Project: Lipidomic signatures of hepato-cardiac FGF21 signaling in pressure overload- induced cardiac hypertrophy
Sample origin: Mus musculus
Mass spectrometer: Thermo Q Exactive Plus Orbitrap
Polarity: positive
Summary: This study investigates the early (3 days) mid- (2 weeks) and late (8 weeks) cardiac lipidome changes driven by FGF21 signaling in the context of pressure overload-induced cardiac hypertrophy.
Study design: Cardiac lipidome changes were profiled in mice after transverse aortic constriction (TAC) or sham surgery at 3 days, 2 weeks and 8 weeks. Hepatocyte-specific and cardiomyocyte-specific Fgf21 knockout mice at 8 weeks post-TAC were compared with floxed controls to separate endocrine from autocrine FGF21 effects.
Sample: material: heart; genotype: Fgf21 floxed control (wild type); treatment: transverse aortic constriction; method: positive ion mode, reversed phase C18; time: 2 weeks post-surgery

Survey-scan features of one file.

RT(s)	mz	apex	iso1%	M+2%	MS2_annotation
371	882.5992	1.9e6	55	16	PC 44:10, C52H84NO8P [M+H]+
373	744.5537	6.0e7	45	10	C41H79NO8P+
373	794.5688	1.3e7	47	12
373	822.5970	1.0e7	50	14
373	776.5581	8.7e6	45	9
373	858.5995	3.7e6	61	18
373	766.5739	2.4e6	46	-	C44H81NO7P+
375	828.5471	6.4e6	43	-
377	864.6212	2.6e6	-	-
379	703.5749	1.8e8	38	8
379	184.0726	1.6e7	5	-	C5H15NO4P+
379	450.4289	2.7e6	34	-	C29H56NO2+
379	928.5906	2.6e6	45	-	PI 40:6, C49H83O13P [M+NH4]+
379	806.5643	4.0e9	48	12	PC 38:6, C46H80NO8P [M+H]+
379	651.5339	3.0e6	45	-
379	790.5753	2.4e6	64	-	PC O-38:7, C46H80NO7P [M+H]+
381	201.7656	5.0e6	-	-
382	740.5217	1.8e7	44	10	C41H75NO8P+
384	772.5272	6.1e7	47	11
388	706.5382	3.6e7	41	10	PC 30:0, C38H76NO8P [M+H]+
388	829.5540	1.9e6	-	-
389	778.5741	3.1e6	50	14
389	809.5596	2.7e6	-	-
392	184.0729	4.0e6	-	-
393	832.5796	4.7e8	52	16	PC 40:7, C48H82NO8P [M+H]+
393	770.5691	1.2e7	47	12	C43H81NO8P+
396	836.5409	8.8e7	51	14	PS 40:6, C46H78NO10P [M+H]+
396	729.5909	2.6e7	43	9
401	792.5538	4.2e6	50	-	C45H79NO8P+
401	734.5125	3.7e6	49	11
403	766.5739	9.6e6	48	-	PC O-36:5, C44H80NO7P [M+H]+
405	732.5541	9.3e7	46	10
405	627.5347	7.2e7	45	10
405	904.5892	3.9e7	51	17
405	887.5629	1.7e7	53	15
405	904.5676	6.4e6	56	17
405	184.0730	4.2e6	-	-	C5H15NO4P+
405	887.5420	2.5e6	50	14
407	858.5988	1.7e7	51	15	PC 42:8, C50H84NO8P [M+H]+
407	858.5795	2.5e6	51	12
411	782.5653	1.7e9	49	14
411	764.5221	1.0e9	46	12	PE 38:6, C43H74NO8P [M+H]+
411	184.0729	9.2e6	-	-	C5H15NO4P+
411	623.5026	7.1e6	37	10
413	748.5274	6.5e6	-	-	C43H75NO7P+
415	722.5113	8.0e6	43	11	C41H73NO7P+
417	768.5901	2.8e6	53	10
419	808.5817	7.6e8	50	14
419	742.5741	2.5e6	56	-	PC O-34:3, C42H80NO7P [M+H]+
421	790.5364	7.0e8	40	12
421	705.5905	4.5e7	42	9	SM 34:0;O2, C39H81N2O6P [M+H]+
421	820.5815	3.0e7	51	14	C47H83NO8P+
421	603.5337	1.4e7	39	10	C39H71O4+
421	880.5895	6.0e6	53	17	C45H83O13P [M+NH4]+
421	649.5183	4.1e6	51	-
421	863.5635	2.9e6	54	-	C45H83O13P [M+H]+
421	774.5420	2.5e6	52	19	C45H77NO7P+
422	577.5182	3.3e7	40	8	C37H69O4+
422	766.5576	1.7e7	42	11
422	749.5326	5.8e6	43	13	C40H77O10P [M+H]+
427	790.5703	5.1e8	53	15
427	184.0729	1.3e7	5	-
428	758.5637	2.4e9	44	9	PC 34:2, C42H80NO8P [M+H]+
428	834.5989	1.6e7	55	15	PC 40:6, C48H84NO8P [M+H]+
428	812.5405	4.7e6	60	14	C44H79NO10P+
432	838.5573	3.4e6	51	17
432	780.5504	2.6e6	51	-	C42H80NNaO8P+
435	724.5275	4.7e6	47	12
435	782.5541	2.2e6	-	-
437	867.5841	3.2e6	51	15
437	651.5342	2.8e6	46	13
437	783.5558	2.1e6	-	-
438	717.5904	1.2e7	39	8	SM 35:1;O2, C40H81N2O6P [M+H]+
439	820.5833	1.8e8	52	14
439	816.5889	6.4e7	53	15	PC O-40:8, C48H82NO7P [M+H]+
441	784.5790	6.9e8	45	11
441	740.5230	8.6e7	45	11	C41H75NO8P+
443	788.5422	3.3e6	48	-	PS 36:2, C42H78NO10P [M+H]+
445	603.5340	3.5e6	44	9	C39H71O4+
446	846.5991	4.1e6	49	14
448	720.5544	2.3e7	42	9	PC 31:0, C39H78NO8P [M+H]+
450	792.5861	2.2e8	50	14	PC O-38:6, C46H82NO7P [M+H]+
450	790.5573	2.7e6	38	-
454	766.5377	1.1e8	48	12
454	778.5386	5.7e6	47	-
454	629.5500	4.4e6	44	10
454	906.6056	2.3e6	50	18	PI 38:3, C47H85O13P [M+NH4]+
459	743.6074	6.0e6	43	10	SM 37:2;O2, C42H83N2O6P [M+H]+
461	808.5828	1.2e8	52	-
461	716.5235	7.5e7	42	9	PE 34:2, C39H74NO8P [M+H]+
461	818.6038	5.5e7	51	13	PC O-40:7, C48H84NO7P [M+H]+
461	792.5543	8.3e6	49	14	C45H79NO8P+
461	790.5383	3.8e6	54	-	C45H77NO8P+
461	692.5585	2.3e6	46	13	PC O-30:0, C38H78NO7P [M+H]+
463	1464.0401	7.4e6	98	45
464	748.5234	6.5e8	41	7
464	766.5730	1.0e8	47	11	PC O-36:5, C44H80NO7P [M+H]+
464	1496.0449	1.8e7	85	32
464	607.5078	2.8e6	37	10
464	184.0730	2.7e6	-	-	C5H15NO4P+
464	835.6304	2.0e6	49	16
465	746.5712	1.8e7	-	-
470	747.5746	6.4e6	-	-
471	778.5375	5.7e7	46	11	PE 39:6, C44H76NO8P [M+H]+
475	742.5389	6.3e7	43	10	PE 36:3, C41H76NO8P [M+H]+
475	796.5829	6.2e7	49	13	C45H83NO8P+
475	804.5880	7.0e6	51	11
476	774.5406	2.7e8	44	10	C45H77NO7P+
476	810.5982	2.9e7	48	13	PC 38:4, C46H84NO8P [M+H]+
478	804.5528	2.9e6	45	-	C46H78NO8P [M+H]+
479	718.5748	2.3e6	45	12	PC O-32:1, C40H80NO7P [M+H]+
480	822.5994	1.1e7	52	15	C47H85NO8P+
486	750.5436	1.2e7	47	11
488	742.5750	3.9e7	47	10	PC O-34:3, C42H80NO7P [M+H]+
488	768.5901	1.9e7	48	11	PC O-36:4, C44H82NO7P [M+H]+
494	766.5390	1.5e7	44	-	C43H77NO8P+
495	804.5895	9.2e6	48	11	C47H83NO7P+
496	794.6044	4.4e7	47	12	PC O-38:5, C46H84NO7P [M+H]+
497	772.5835	5.1e7	46	12	C43H83NO8P+
498	776.5594	4.6e6	56	12
498	856.5778	3.0e6	48	-	C48H84NO8P [M+Na]+
500	810.6009	3.1e7	52	15	PC 38:4, C46H84NO8P [M+H]+
500	820.6216	4.6e6	53	19
500	798.6008	4.5e6	45	11	C45H85NO8P+
501	724.5276	6.4e7	44	10	C41H75NO7P+
503	208.7734	4.5e6	-	-
505	834.5953	3.4e9	50	12	PC 40:6, C48H84NO8P [M+H]+
505	184.0726	1.1e7	6	-	C5H15NO4P+
506	731.6062	7.0e7	45	10	SM 36:1;O2, C41H83N2O6P [M+H]+
506	837.5871	6.5e6	19	-
509	744.5889	2.0e7	43	10
510	750.5420	7.6e7	45	12	C43H77NO7P+
510	860.6122	2.6e7	53	16
510	754.5367	9.3e6	45	-
511	768.5524	3.6e6	47	11
512	762.5419	5.5e6	44	14	PC O-36:7, C44H76NO7P [M+H]+
514	734.5654	7.7e8	40	10
514	1468.1281	1.9e7	93	45
514	792.5897	5.8e6	44	-
514	1484.1017	3.5e6	78	40
514	780.5525	2.7e6	50	-	C44H79NO8P+
516	756.5486	1.9e6	47	-
518	806.6054	2.1e6	55	14	C47H84NO7P [M+H]+
519	770.6035	1.1e7	48	12
519	682.5404	2.2e6	42	11	C43H68O5 [M+NH4]+
523	776.5555	1.3e7	45	13	C45H79NO7P+
523	1494.1436	7.3e6	78	36
524	184.0730	5.5e6	-	-	C5H15NO4P+
528	700.5277	2.4e7	38	10	C39H75NO7P+
528	184.0729	6.5e6	-	-	C5H15NO4P+
529	757.6243	3.4e7	32	7	SM 38:2;O2, C43H85N2O6P [M+H]+
529	1460.1018	3.4e6	86	45
529	782.5643	4.3e6	48	-	C42H82NNaO8P+
529	758.6113	2.1e6	-	-
531	760.5810	1.4e9	45	11
531	730.5383	4.4e6	53	14	C40H77NO8P+
533	798.5984	2.1e6	58	16	C45H85NO8P+
535	752.5599	4.5e6	51	-	C43H79NO7P+
535	783.6348	2.2e6	46	-	SM 40:3;O2, C45H87N2O6P [M+H]+
535	762.5424	1.4e7	53	15
535	538.5186	2.2e6	43	-	Cer 34:1;O2, C34H67NO3 [M+H]+
541	768.5524	2.1e6	54	16
542	726.5429	9.7e6	45	12	C41H77NO7P+
542	794.6036	2.7e6	56	-
545	810.5971	1.4e9	52	15	PC 38:4, C46H84NO8P [M+H]+
547	792.5519	1.4e9	47	12	PE 40:6, C45H78NO8P [M+H]+
550	651.5340	9.3e6	48	11
550	879.6570	2.4e6	-	-
551	184.0729	6.7e6	-	-
552	818.5665	2.7e7	51	15
553	836.6127	3.3e8	53	15
553	809.6528	2.3e6	-	-
555	790.5602	2.3e6	44	-
557	692.5223	2.8e6	40	9	PE 32:0, C37H74NO8P [M+H]+
559	834.5816	5.9e6	34	-
559	605.5497	2.4e6	43	11	C39H74O5 [M+H-H2O]+
559	862.6302	2.2e6	51	15	PC 42:6, C50H88NO8P [M+H]+
561	848.6137	9.9e6	53	14	C49H87NO8P+
561	750.5434	8.3e6	46	11	C43H77NO7P+
564	733.6216	2.9e6	43	9	SM 36:0;O2, C41H85N2O6P [M+H]+
567	794.6025	3.1e6	55	12	C46H85NO7P+
567	748.5852	2.6e6	47	11	PC 33:0, C41H82NO8P [M+H]+
568	818.6033	3.9e7	53	13	PC O-40:7, C48H84NO7P [M+H]+
571	786.5956	1.2e9	46	11	PC 36:2, C44H84NO8P [M+H]+
571	184.0730	5.5e6	6	-	C5H15NO4P+
573	718.5382	2.0e7	40	9	PE 34:1, C39H76NO8P [M+H]+
575	663.4541	5.7e7	45	9
575	764.5746	3.8e7	50	13
575	812.6141	2.8e7	49	13	PC 38:3, C46H86NO8P [M+H]+
575	680.4802	1.5e7	41	10
575	808.5798	4.2e6	50	-
575	736.5428	4.0e6	49	-
575	778.5908	3.2e6	50	12
576	750.5589	6.8e7	51	12
576	708.5115	1.2e7	41	11
576	722.5270	9.7e6	47	11
581	738.5433	2.6e6	43	12
586	848.6142	9.3e7	59	16	C49H87NO8P+
586	184.0730	2.6e6	-	-	C5H15NO4P+
587	768.5511	5.8e8	41	8
587	745.6226	4.4e7	44	10	SM 37:1;O2, C42H85N2O6P [M+H]+
587	627.5345	5.5e6	41	8
589	771.6372	2.8e6	57	17	C44H88N2O6P+
592	744.5544	9.1e6	44	12
593	718.5750	1.4e7	44	9	PC O-32:1, C40H80NO7P [M+H]+
593	776.5581	3.9e6	46	13
594	794.5675	6.5e7	49	13
596	748.5858	1.2e7	45	10	PC 33:0, C41H82NO8P [M+H]+
599	634.5407	7.8e6	41	8
599	796.6204	3.0e6	51	15
601	820.6207	1.1e7	50	14	PC O-40:6, C48H86NO7P [M+H]+
607	744.5885	1.6e7	47	-
608	862.6307	9.4e6	52	15	PC 42:6, C50H88NO8P [M+H]+
608	775.6049	7.9e6	-	-
611	834.5821	1.8e6	44	-
613	1488.0967	4.9e6	80	43
613	790.6091	2.8e6	42	12
613	603.5342	2.1e6	39	11	C39H71O4+
613	184.0730	1.9e6	7	-
615	744.5535	1.5e8	41	8
615	836.6131	1.1e8	55	15
615	775.5888	4.6e6	-	-
616	774.6020	1.9e7	-	-
616	771.6390	1.4e7	40	6	SM 39:2;O2, C44H87N2O6P [M+H]+
616	752.5588	1.1e7	46	12
617	776.5529	3.4e8	45	12	C45H79NO7P+
617	812.6139	1.0e8	52	14	PC 38:3, C46H86NO8P [M+H]+
617	794.6039	6.4e6	49	-	PC O-38:5, C46H84NO7P [M+H]+
617	770.5715	4.6e6	44	9	C43H81NO8P+
619	720.5910	2.8e7	40	9	PC O-32:0, C40H82NO7P [M+H]+
621	802.5741	7.1e6	44	10	C47H81NO7P+
621	782.5679	2.4e6	50	-
623	770.6068	1.9e6	-	-
627	806.5684	2.4e7	44	11
630	746.6061	2.1e7	46	11
631	824.6151	1.4e7	50	13	C47H87NO8P+
635	658.5414	2.6e6	45	8	C41H68O5 [M+NH4]+
643	850.6316	2.2e6	56	16	C49H89NO8P+
649	778.5747	6.1e6	47	12
654	770.6057	2.5e6	50	-
654	796.6212	2.5e6	53	14
656	794.5631	4.4e7	39	12
657	702.5444	9.1e6	43	9	C39H77NO7P+
659	770.5702	1.1e7	47	11	C43H81NO8P+
660	800.6155	1.8e7	51	13	C45H87NO8P+
668	752.5598	2.4e7	46	10	C43H79NO7P+
670	838.6310	1.5e7	52	15
675	759.6321	1.3e8	42	9	C43H88N2O6P+
675	862.6310	1.9e7	54	15	PC 42:6, C50H88NO8P [M+H]+
675	778.5731	1.5e7	48	12	C45H80NO7P [M+H]+
675	785.6519	6.1e6	46	12	SM 40:2;O2, C45H89N2O6P [M+H]+
675	782.5683	6.0e6	47	-
678	781.6180	3.7e6	47	11	C43H87N2NaO6P+
681	772.6201	3.0e6	47	12	PC O-36:2, C44H86NO7P [M+H]+
687	764.6069	5.1e6	19	-
688	762.5970	5.2e7	-	-	PC 34:0, C42H84NO8P [M+H]+
688	784.5823	2.2e6	45	-
691	763.6026	1.9e7	-	-
702	811.6657	2.9e7	52	13	SM 42:3;O2, C47H91N2O6P [M+H]+
702	728.5594	1.4e7	44	9	C41H79NO7P+
705	184.0730	2.0e6	7	-	C5H15NO4P+
706	758.5696	2.4e6	47	-
707	788.6108	2.9e8	46	10	PC 36:1, C44H86NO8P [M+H]+
707	785.6550	2.7e7	33	6	SM 40:2;O2, C45H89N2O6P [M+H]+
710	810.5964	5.0e6	49	11
713	846.6683	2.1e6	50	3
715	796.5825	7.2e6	50	13	C45H83NO8P+
722	820.5838	4.8e6	53	14
728	838.6315	3.0e6	54	-
728	610.5410	2.1e6	37	7
737	814.6306	1.2e7	48	13	PC 38:2, C46H88NO8P [M+H]+
737	720.5548	1.9e6	44	10	C39H79NO8P+
747	636.5572	3.9e6	42	9	C39H74NO5+
747	641.5120	2.3e6	42	8
750	592.5671	5.1e6	42	8
750	574.5561	2.7e6	43	7
750	773.6538	2.3e6	46	11	SM 39:1;O2, C44H89N2O6P [M+H]+
759	746.5706	1.3e7	46	11
779	796.5853	1.9e6	49	-	C45H83NO8P+
781	795.6349	1.9e6	47	11
782	773.6515	2.7e7	48	12	SM 39:1;O2, C44H89N2O6P [M+H]+
787	776.6167	3.2e6	45	11	C43H87NO8P+
789	772.5863	2.8e6	43	10
791	804.5883	4.5e7	59	16
791	802.6311	1.3e7	58	17	PC 37:1, C45H88NO8P [M+H]+
791	780.5905	8.2e6	46	13	C45H83NO7P+
791	830.6046	4.2e6	51	-	C49H85NO7P+
791	772.6217	2.1e6	41	-
791	652.6714	2.0e6	40	9
793	799.6663	3.3e7	35	8	SM 41:2;O2, C46H91N2O6P [M+H]+
793	834.5997	2.4e6	49	-	PC 40:6, C48H84NO8P [M+H]+
793	580.5660	2.1e6	-	-	Cer 37:1;O2, C37H73NO3 [M+H]+
793	840.6470	2.1e6	54	12
795	748.6222	6.5e6	47	11	PC O-34:0, C42H86NO7P [M+H]+
797	686.5726	7.7e6	-	-	C43H76NO5+
799	704.5596	3.9e6	43	-	C39H79NO7P+
799	774.6378	3.4e6	45	11	PC O-36:1, C44H88NO7P [M+H]+
801	730.5752	7.6e6	45	-	C41H81NO7P+
801	606.5825	4.5e6	42	-
801	760.5857	2.4e6	46	-	PC 34:1, C42H82NO8P [M+H]+
801	588.5715	2.3e6	39	-
803	780.5908	1.0e7	48	-
803	916.6777	2.2e6	58	-	PC 46:7, C54H94NO8P [M+H]+
803	828.6461	1.9e6	48	15
805	813.6797	3.3e8	50	15	SM 42:2;O2, C47H93N2O6P [M+H]+
805	184.0730	6.2e6	5	-
805	890.6622	2.2e6	48	-	PC 44:6, C52H92NO8P [M+H]+
807	787.6646	3.5e8	43	9
807	612.5554	2.5e6	-	-	DG 34:1, C37H70O5 [M+NH4]+
809	662.5723	4.4e7	-	-	DG 38:4, C41H72O5 [M+NH4]+
809	790.6323	9.4e6	58	17	PC 36:0, C44H88NO8P [M+H]+
809	341.3042	3.0e6	23	-
809	809.6504	2.8e6	51	12
809	800.6513	1.8e6	49	10	PC O-38:2, C46H90NO7P [M+H]+
811	816.6463	4.8e7	51	14	C46H91NO8P+
811	756.5907	6.9e6	47	12
811	782.6073	2.5e6	47	-
813	835.6644	2.2e6	-	-	C47H93N2NaO6P+
815	594.5822	3.0e7	42	-
815	576.5716	1.8e7	-	-
815	638.5723	5.1e6	43	7	C39H76NO5+
817	774.6012	1.1e7	47	11	C43H85NO8P+
817	810.6829	2.5e6	-	-	HexCer 42:2;O2, C48H91NO8 [M+H]+
817	664.5878	1.9e6	-	-
818	784.6669	4.5e6	-	-	HexCer 40:1;O2, C46H89NO8 [M+H]+
820	620.5985	2.3e7	45	10
820	602.5877	1.2e7	44	-	Cer 40:2;O2, C40H77NO3 [M+H-H2O]+
820	646.6139	8.6e6	47	9	C42H79NO3 [M+H]+
820	628.6027	4.1e6	44	-	C42H78NO2+
820	707.7032	3.6e6	50	-
820	816.7029	3.2e6	23	-
820	721.7187	2.7e6	48	-
820	678.6512	2.7e6	43	-
820	868.6786	2.0e6	56	14
822	842.6624	4.0e6	53	-	PC 40:2, C48H92NO8P [M+H]+
822	790.6886	2.6e6	25	-
822	824.6162	1.9e6	53	22	C47H87NO8P+
824	827.6987	3.5e6	55	15
825	664.5876	2.5e6	46	-
827	801.6786	1.2e8	46	11
827	823.6649	4.1e6	51	12
833	608.5987	8.2e6	43	9
833	590.5879	4.7e6	42	-
836	798.6826	3.1e6	49	-	HexCer 41:1;O2, C47H91NO8 [M+H]+
837	647.4591	3.3e7	45	11
837	750.5592	8.6e6	52	13
837	764.5746	5.4e6	50	13
839	634.6143	8.5e6	45	9
839	616.6033	4.3e6	43	8
839	663.4539	2.1e6	44	10
842	815.6936	1.4e8	48	11	SM 42:1;O2, C47H95N2O6P [M+H]+
842	837.6802	4.9e6	50	13
843	744.5927	6.6e6	55	13
843	727.5660	4.6e6	51	-
845	844.6776	2.7e6	53	14	PC 40:1, C48H94NO8P [M+H]+
849	648.6291	2.2e7	47	-	Cer 42:2;O2, C42H81NO3 [M+H]+
849	630.6180	1.1e7	44	8	C42H80NO2+
849	735.7337	3.8e6	-	-
849	749.7493	2.5e6	52	15
849	706.6822	2.0e6	-	-
850	622.6137	3.7e7	45	-
850	604.6030	2.0e7	44	-
850	709.7185	6.3e6	49	-
850	812.6980	5.1e6	47	-	HexCer 42:1;O2, C48H93NO8 [M+H]+
850	723.7339	4.8e6	-	-
850	680.6666	3.6e6	45	-
852	834.6787	1.9e6	50	-
853	852.6479	1.9e6	59	15	PE 44:4, C49H90NO8P [M+H]+
854	870.6949	2.7e6	55	15	PC 42:2, C50H96NO8P [M+H]+
854	735.7345	2.6e6	50	-
855	648.6298	1.5e7	48	11
855	630.6192	7.5e6	46	-
855	670.6117	2.0e6	42	9
855	749.7501	2.0e6	54	-
859	829.7159	3.4e6	54	14
860	824.6558	4.3e6	62	18
865	636.6293	2.8e7	44	9
865	618.6187	1.5e7	43	8	C41H80NO2+
865	723.7340	6.2e6	50	-
865	658.6106	4.5e6	41	-
865	737.7492	3.1e6	54	-
867	814.6647	3.2e8	55	13
867	819.6242	1.6e7	-	-
867	197.0806	1.6e7	-	-
867	797.6451	4.0e6	56	16
867	795.6295	2.4e6	65	-
867	812.6585	2.3e6	35	-
879	650.6444	4.1e7	47	11
879	632.6346	2.2e7	45	10	C42H82NO2+
879	737.7497	7.7e6	52	-
879	751.7650	4.5e6	52	-
879	830.6627	3.1e6	46	-	C47H93NO8P+
879	708.6977	3.0e6	44	-
879	709.7182	2.0e6	-	-
881	649.5100	3.0e6	-	-
881	699.5957	2.3e6	44	9
888	812.6482	7.0e8	54	19
888	795.6275	3.8e8	57	16
888	197.0804	6.2e7	-	-	C10H13O4+
888	840.6840	1.7e7	62	19
